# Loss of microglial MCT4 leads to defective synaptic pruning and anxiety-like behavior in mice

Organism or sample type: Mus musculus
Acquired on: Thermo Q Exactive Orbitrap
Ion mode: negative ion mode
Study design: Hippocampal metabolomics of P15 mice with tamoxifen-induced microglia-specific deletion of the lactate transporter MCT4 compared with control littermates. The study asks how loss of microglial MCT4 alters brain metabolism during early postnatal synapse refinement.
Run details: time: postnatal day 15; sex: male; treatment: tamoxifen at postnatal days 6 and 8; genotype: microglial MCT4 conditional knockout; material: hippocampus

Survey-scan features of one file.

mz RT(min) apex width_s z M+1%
883.534 2.25 1.2e5 4 1 51
106.040 2.29 1.7e6 5 - -
205.159 2.29 7.6e5 1 1 16
83.023 2.29 3.5e5 15 - -
90.008 2.29 2.9e5 2 1 3
92.024 2.29 2.4e5 3 1 4
131.035 2.29 2.0e5 4 - -
107.035 2.29 1.7e5 13 - -
93.008 2.29 1.7e5 2 - -
108.019 2.29 1.7e5 2 - -
122.035 2.29 1.4e5 4 1 5
120.019 2.29 1.4e5 4 - -
116.024 2.29 1.3e5 2 - -
99.018 2.29 1.2e5 2 - -
91.029 2.29 1.1e5 5 - -
117.019 2.29 1.1e5 2 - -
118.003 2.29 1.0e5 2 - -
305.197 2.31 2.8e5 27 - -
199.169 2.32 3.6e5 2 1 12
375.293 2.37 1.5e6 58 1 25
106.040 2.41 1.1e6 4 - -
327.233 2.47 1.8e6 2 1 24
83.023 2.49 1.4e5 3 - -
885.549 2.50 2.7e5 4 1 49
116.927 2.54 1.0e6 15 - -
136.890 2.54 2.1e5 4 - -
443.242 2.54 1.7e5 7 1 25
391.315 2.54 1.7e5 72 - -
117.927 2.54 1.5e5 11 - -
303.232 2.56 7.7e6 2 1 22
633.528 2.56 2.8e5 2 1 44
227.201 2.57 1.3e6 2 1 15
339.209 2.57 1.1e5 2 - -
253.217 2.63 1.2e6 3 1 17
134.893 2.63 6.1e5 3 - -
136.890 2.63 2.0e5 3 - -
391.305 2.63 1.4e5 81 - -
279.233 2.66 1.0e6 2 1 20
329.248 2.66 2.0e5 2 1 21
83.023 2.67 2.2e5 10 - -
241.217 2.68 1.4e5 3 1 18
415.306 2.70 1.1e5 3 1 24
106.039 2.72 1.0e6 12 - -
90.008 2.72 1.7e5 2 - -
93.008 2.72 1.2e5 2 - -
108.019 2.72 1.1e5 2 - -
305.248 2.74 4.5e5 2 1 20
241.217 2.74 3.6e5 2 1 15
116.927 2.78 9.6e5 8 - -
305.248 2.82 1.4e5 2 - -
331.264 2.83 5.5e5 2 1 23
90.008 2.87 1.4e5 3 - -
389.309 2.89 6.3e6 77 1 28
106.040 2.89 1.4e6 4 - -
108.019 2.90 1.0e5 2 - -
117.927 2.93 1.8e5 18 - -
255.232 2.94 1.5e7 2 1 18
106.039 2.94 2.1e6 4 - -
83.023 2.94 3.6e5 8 - -
131.035 2.94 2.5e5 2 - -
122.034 2.94 1.5e5 2 - -
120.019 2.94 1.4e5 2 - -
147.030 2.94 1.3e5 2 - -
108.019 2.94 1.3e5 2 - -
511.472 2.94 1.2e5 2 - -
585.527 2.95 7.4e5 3 1 43
92.024 2.95 2.3e5 2 - -
90.008 2.95 2.2e5 2 - -
351.220 2.95 1.9e5 3 1 18
93.008 2.95 1.2e5 2 - -
417.340 2.96 1.2e5 8 1 26
281.248 2.99 5.0e6 3 1 20
611.543 2.99 2.8e5 3 1 45
93.008 3.02 1.4e5 2 - -
108.019 3.02 1.3e5 2 - -
116.024 3.02 1.1e5 2 1 6
307.264 3.04 1.3e5 3 1 23
116.927 3.06 1.6e6 21 - -
417.322 3.17 1.1e5 2 1 28
269.248 3.18 1.5e5 2 1 16
106.039 3.19 3.6e6 4 - -
106.039 3.24 4.9e6 3 - -
116.927 3.24 1.7e6 7 - -
117.927 3.24 2.5e5 17 - -
106.039 3.30 4.3e6 4 - -
65.013 3.36 1.1e5 34 - -
83.023 3.36 7.3e5 34 1 3
107.035 3.36 5.9e5 33 - -
131.035 3.36 4.9e5 35 - -
92.024 3.36 3.8e5 26 1 4
145.051 3.36 3.7e5 27 - -
107.043 3.36 3.0e5 33 - -
130.040 3.36 2.8e5 27 1 8
133.051 3.36 2.6e5 35 - -
122.034 3.36 2.4e5 9 - -
120.055 3.36 2.2e5 35 1 6
132.055 3.36 2.2e5 35 - -
120.019 3.36 2.1e5 8 - -
147.030 3.36 2.1e5 8 - -
157.051 3.36 1.8e5 35 1 8
121.050 3.36 1.8e5 35 1 5
118.040 3.36 1.7e5 35 - -
99.018 3.36 1.7e5 8 - -
91.029 3.36 1.6e5 34 1 5
124.014 3.36 1.6e5 8 - -
134.035 3.36 1.4e5 35 1 8
109.039 3.36 1.3e5 33 - -
124.050 3.36 1.1e5 35 - -
147.066 3.36 1.1e5 35 - -
104.024 3.36 1.0e5 13 - -
141.019 3.37 1.4e5 8 1 7
90.008 3.39 3.6e5 8 - -
93.008 3.39 2.0e5 8 1 5
108.019 3.39 2.0e5 12 1 4
116.024 3.39 1.6e5 8 - -
117.019 3.39 1.5e5 4 - -
366.268 3.43 1.9e5 47 - -
265.148 3.43 1.1e5 39 - -
106.039 3.44 3.8e6 5 - -
283.264 3.49 5.4e6 3 1 19
613.559 3.49 2.5e5 3 1 45
106.039 3.50 4.5e6 3 - -
309.280 3.53 1.2e5 3 1 23
106.039 3.54 4.3e6 4 - -
118.003 3.56 1.2e5 4 - -
116.927 3.58 2.2e6 20 - -
365.264 3.58 9.0e5 54 - -
509.361 3.58 3.4e5 33 1 34
367.261 3.58 3.0e5 55 - -
106.039 3.59 2.6e6 2 - -
116.927 3.65 2.3e6 3 - -
106.039 3.69 4.8e6 4 - -
116.927 3.73 1.1e7 4 1 0
221.121 3.73 8.1e5 4 1 7
533.406 3.73 7.7e5 3 1 36
114.933 3.73 4.3e5 4 - -
135.944 3.73 3.4e5 3 - -
365.218 3.73 3.2e5 3 1 19
701.594 3.73 2.3e5 3 1 57
255.233 3.73 2.3e5 3 1 17
283.264 3.73 2.2e5 3 1 20
305.197 3.73 1.9e5 3 1 12
159.065 3.73 1.6e5 4 1 6
281.248 3.73 1.6e5 3 1 20
275.054 3.73 1.5e5 6 - -
137.939 3.73 1.3e5 3 - -
417.340 3.73 1.2e5 3 1 20
467.286 3.73 1.1e5 3 1 31
473.384 3.73 1.1e5 3 1 37
117.927 3.74 1.6e6 4 1 9
375.293 3.74 8.6e5 3 - -
121.028 3.74 4.4e5 4 1 6
88.002 3.74 4.3e5 2 - -
766.539 3.74 2.4e5 3 1 45
790.538 3.74 1.5e5 3 1 52
748.528 3.74 1.2e5 3 1 47
215.092 3.74 1.2e5 4 - -
128.034 3.75 6.4e5 2 - -
864.575 3.75 3.5e5 3 1 51
519.390 3.75 2.6e5 3 1 34
135.030 3.75 1.5e5 3 - -
124.006 3.75 1.5e5 2 - -
850.560 3.75 1.3e5 2 1 45
351.203 3.75 1.5e5 3 1 16
159.938 3.76 2.4e5 1 - -
134.046 3.76 1.7e5 3 - -
112.984 3.76 1.2e5 2 - -
158.938 3.77 4.8e6 2 - -
141.016 3.77 3.2e6 2 1 4
217.002 3.77 2.7e6 2 1 6
234.975 3.77 2.6e6 2 1 4
235.973 3.77 1.4e6 2 - -
127.000 3.77 6.9e5 2 - -
202.987 3.77 6.1e5 2 - -
163.839 3.77 5.0e5 2 - -
165.836 3.77 4.7e5 2 - -
115.919 3.77 4.3e5 2 1 11
156.990 3.77 2.3e5 2 - -
156.943 3.77 2.2e5 2 - -
187.097 3.77 1.9e5 2 - -
100.932 3.77 1.8e5 2 - -
177.967 3.77 1.7e5 2 - -
220.959 3.77 1.5e5 2 - -
238.968 3.77 1.4e5 2 - -
167.833 3.77 1.3e5 2 - -
173.081 3.77 1.3e5 2 - -
221.957 3.77 1.3e5 2 - -
201.112 3.77 1.2e5 2 - -
129.054 3.77 1.1e5 5 - -
144.922 3.77 1.1e5 2 - -
210.930 3.77 1.1e5 2 - -
118.923 3.77 3.4e6 1 - -
123.901 3.77 1.7e6 2 - -
125.898 3.77 1.1e6 2 1 6
89.023 3.77 5.5e5 3 1 3
119.923 3.77 4.3e5 1 - -
165.018 3.77 2.6e5 2 - -
117.018 3.77 2.3e5 3 - -
174.953 3.77 1.9e5 3 - -
145.049 3.77 1.5e5 3 - -
160.910 3.77 1.4e5 4 - -
120.921 3.77 1.2e5 1 - -
243.160 3.77 1.0e5 2 - -
122.968 3.78 7.4e6 1 - -
200.892 3.78 2.8e6 2 - -
360.839 3.78 5.4e5 1 1 24
123.968 3.78 3.5e5 1 - -
280.866 3.78 2.5e5 1 - -
124.965 3.78 2.4e5 1 - -
382.842 3.78 2.1e5 1 - -
262.909 3.78 1.3e5 1 - -
300.874 3.78 1.2e5 1 - -
205.866 3.78 1.2e5 1 - -
202.890 3.78 1.1e5 2 - -
114.935 3.79 2.6e6 2 1 2
276.874 3.79 2.6e6 4 - -
96.959 3.79 1.5e6 2 - -
278.870 3.79 1.1e6 3 - -
155.000 3.79 9.3e5 2 1 3
180.940 3.79 8.4e5 3 - -
320.880 3.79 6.5e5 1 1 19
277.874 3.79 5.5e5 4 - -
96.975 3.79 4.6e5 4 - -
318.884 3.79 4.5e5 3 - -
103.002 3.79 2.7e5 3 - -
436.820 3.79 2.6e5 3 1 30
358.843 3.79 2.3e5 2 1 26
279.870 3.79 2.2e5 3 - -
416.814 3.79 1.8e5 2 1 31
242.903 3.79 1.5e5 2 - -
134.893 3.79 1.3e7 7 - -
136.890 3.79 4.5e6 7 - -
198.896 3.79 1.9e6 3 - -
98.970 3.79 1.9e6 3 - -
178.944 3.79 1.3e6 4 - -
238.911 3.79 9.8e5 3 - -
240.907 3.79 9.2e5 3 - -
132.899 3.79 6.7e5 7 - -
176.948 3.79 4.5e5 5 - -
199.896 3.79 2.9e5 3 1 10
88.986 3.79 2.2e5 5 - -
378.851 3.79 1.9e5 2 1 21
292.899 3.79 1.6e5 3 - -
239.911 3.79 1.5e5 3 - -
258.918 3.79 1.4e5 3 - -
316.889 3.79 1.4e5 3 - -
392.824 3.79 1.3e5 3 1 34
179.943 3.79 1.2e5 3 - -
138.889 3.79 1.2e5 6 - -
241.906 3.79 1.2e5 3 - -
376.855 3.79 1.1e5 3 1 31
236.915 3.80 3.8e5 3 - -
354.851 3.81 4.9e5 5 1 23
137.890 3.81 4.5e5 8 1 5
114.935 3.81 1.9e6 4 - -
135.893 3.81 1.4e6 4 - -
155.000 3.81 9.5e5 2 - -
239.077 3.82 5.3e5 11 - -
274.879 3.82 2.2e5 10 - -
234.872 3.82 1.4e5 11 - -
94.979 3.82 2.6e6 3 - -
196.901 3.82 8.7e5 16 - -
162.892 3.82 6.5e5 5 - -
160.891 3.82 4.6e5 43 - -
159.893 3.82 4.3e5 43 - -
164.894 3.82 2.6e5 43 - -
76.968 3.82 2.2e5 18 - -
240.870 3.82 2.1e5 24 - -
352.856 3.82 2.0e5 7 - -
299.098 3.82 1.8e5 12 1 11
238.869 3.82 1.4e5 11 - -
197.901 3.82 1.3e5 16 - -
155.000 3.84 8.9e5 3 - -
237.871 3.84 1.4e5 10 - -
194.905 3.85 2.3e6 24 - -
195.905 3.85 3.6e5 23 1 7
192.910 3.85 1.2e5 23 - -
96.968 3.86 1.5e6 4 - -
135.944 3.86 1.7e5 5 - -
254.900 3.86 1.1e5 9 - -
292.836 3.86 1.1e5 15 1 17
156.894 3.87 4.0e5 11 - -
217.853 3.87 2.6e5 18 - -
296.828 3.87 1.3e5 15 - -
155.000 3.88 8.8e5 2 - -
162.892 3.88 6.6e5 2 - -
78.957 3.88 4.6e5 5 - -
135.944 3.88 2.2e5 5 1 3
133.013 3.88 1.3e5 16 - -
174.040 3.89 3.8e5 24 1 8
214.858 3.89 1.1e5 17 - -
146.045 3.89 1.0e5 26 - -
216.853 3.90 1.3e6 18 - -
294.831 3.90 1.1e6 15 1 28
196.894 3.90 3.7e5 13 - -
347.039 3.90 1.7e5 15 1 12
316.778 3.90 1.2e5 13 - -
94.979 3.91 2.7e6 6 - -
96.968 3.91 2.3e6 14 - -
78.957 3.91 5.1e5 4 - -
95.979 3.91 1.4e5 35 - -
140.010 3.92 2.4e5 19 - -
296.820 3.92 1.4e5 10 - -
92.024 3.92 1.1e5 33 - -
94.979 3.93 2.6e6 13 - -
91.029 3.94 1.4e5 15 - -
161.099 3.94 1.1e5 15 - -
155.000 3.95 8.4e5 3 - -
162.892 3.95 5.8e5 3 - -
174.946 3.95 2.7e5 19 - -
162.892 4.00 5.9e5 3 - -
135.893 4.00 3.3e5 4 - -
158.892 4.00 2.3e5 43 - -
78.957 4.00 3.9e5 4 - -
156.894 4.00 3.6e5 4 - -
161.893 4.00 2.4e5 43 - -
156.894 4.04 3.2e5 32 - -
340.795 4.10 1.3e5 11 1 19
83.023 4.13 3.7e5 14 - -
94.979 4.16 2.1e6 10 - -
106.040 4.16 3.7e5 19 1 5
91.029 4.16 1.4e5 25 - -
141.015 4.18 9.7e5 3 - -
272.883 4.18 1.5e5 29 - -
155.000 4.19 6.5e5 10 - -
83.023 4.19 5.6e5 4 - -
99.005 4.21 2.2e5 11 - -
141.015 4.22 1.3e6 4 1 4
127.000 4.22 7.5e5 10 1 3
112.984 4.22 3.5e5 12 1 2
84.989 4.22 1.7e5 20 - -
176.982 4.24 1.7e5 19 - -
162.892 4.27 5.0e5 10 - -
83.023 4.30 6.8e5 19 - -
116.927 4.36 1.2e6 7 - -
162.892 4.36 4.1e5 7 - -
89.023 4.36 1.3e5 13 - -
94.979 4.40 2.0e6 7 - -
95.979 4.42 1.0e5 4 - -
155.000 4.43 5.6e5 7 - -
74.023 4.43 1.1e5 25 - -
117.927 4.47 1.5e5 19 - -
94.979 4.50 1.9e6 4 - -
94.979 4.53 2.0e6 3 1 0
116.927 4.53 1.1e6 6 - -
98.023 4.53 1.0e5 24 - -
94.979 4.58 1.8e6 2 - -
116.927 4.63 1.0e6 11 - -
83.023 4.69 6.4e5 3 - -
155.000 4.69 4.8e5 18 - -
127.000 4.69 2.4e5 13 - -
89.023 4.69 1.3e5 25 - -
98.023 4.69 1.0e5 6 - -
98.023 4.74 1.1e5 4 - -
94.979 4.79 2.0e6 7 - -
116.927 4.79 9.9e5 7 - -
83.023 4.79 6.4e5 10 - -
117.927 4.79 1.3e5 9 - -
95.979 4.79 1.1e5 16 - -
160.891 4.81 1.1e5 3 - -
94.979 4.82 1.7e6 4 - -
